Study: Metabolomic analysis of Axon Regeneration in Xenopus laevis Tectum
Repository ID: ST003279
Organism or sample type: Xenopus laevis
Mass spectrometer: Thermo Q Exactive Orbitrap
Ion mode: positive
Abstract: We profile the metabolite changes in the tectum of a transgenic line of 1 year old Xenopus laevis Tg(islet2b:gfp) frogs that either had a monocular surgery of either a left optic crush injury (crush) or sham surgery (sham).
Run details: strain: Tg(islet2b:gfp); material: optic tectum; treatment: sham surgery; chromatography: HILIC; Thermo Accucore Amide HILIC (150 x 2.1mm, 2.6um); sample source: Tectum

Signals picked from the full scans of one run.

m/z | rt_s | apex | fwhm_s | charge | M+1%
163.1225 | 269 | 6.8e4 | 30 | - | -
156.1128 | 269 | 6.2e4 | 9 | - | -
199.0385 | 269 | 6.2e4 | 19 | - | -
130.1054 | 269 | 5.8e4 | 22 | - | -
150.0909 | 269 | 5.6e4 | 53 | - | -
117.1022 | 269 | 5.6e4 | 35 | - | -
298.1850 | 269 | 5.3e4 | 21 | - | -
238.2005 | 269 | 4.7e4 | 15 | - | -
314.1063 | 269 | 4.5e4 | 6 | - | -
134.0809 | 270 | 3.7e5 | 22 | - | -
134.1172 | 270 | 3.7e5 | 21 | - | -
222.0543 | 270 | 3.4e5 | 21 | - | -
358.2058 | 270 | 1.1e5 | 22 | - | -
212.9853 | 270 | 1.0e5 | 23 | - | -
176.0912 | 270 | 1.0e5 | 22 | - | -
194.1283 | 270 | 4.9e4 | 13 | - | -
308.1006 | 270 | 4.8e4 | 9 | - | -
89.0712 | 270 | 4.8e4 | 24 | - | -
207.1585 | 270 | 3.9e4 | 12 | - | -
218.0330 | 270 | 3.6e4 | 7 | - | -
152.0702 | 270 | 3.0e4 | 8 | - | -
269.2142 | 271 | 4.8e4 | 17 | - | -
115.0502 | 271 | 4.6e4 | 39 | - | -
234.1329 | 271 | 4.1e4 | 21 | - | -
119.1196 | 271 | 3.5e4 | 9 | - | -
250.1641 | 271 | 3.2e4 | 15 | - | -
113.0709 | 272 | 4.6e4 | 14 | - | -
386.2371 | 272 | 4.0e4 | 8 | - | -
297.2455 | 274 | 6.4e4 | 14 | - | -
256.0241 | 274 | 6.2e4 | 22 | - | -
162.1120 | 274 | 5.0e4 | 20 | - | -
328.2317 | 274 | 4.4e4 | 10 | - | -
241.0247 | 274 | 4.3e4 | 15 | - | -
180.1741 | 274 | 4.3e4 | 17 | - | -
268.1746 | 274 | 3.9e4 | 9 | - | -
134.0808 | 275 | 3.6e5 | 6 | - | -
98.0966 | 275 | 1.3e5 | 57 | - | -
82.0655 | 276 | 2.9e5 | 21 | - | -
74.0981 | 276 | 7.6e4 | 8 | - | -
95.0621 | 276 | 5.7e4 | 9 | - | -
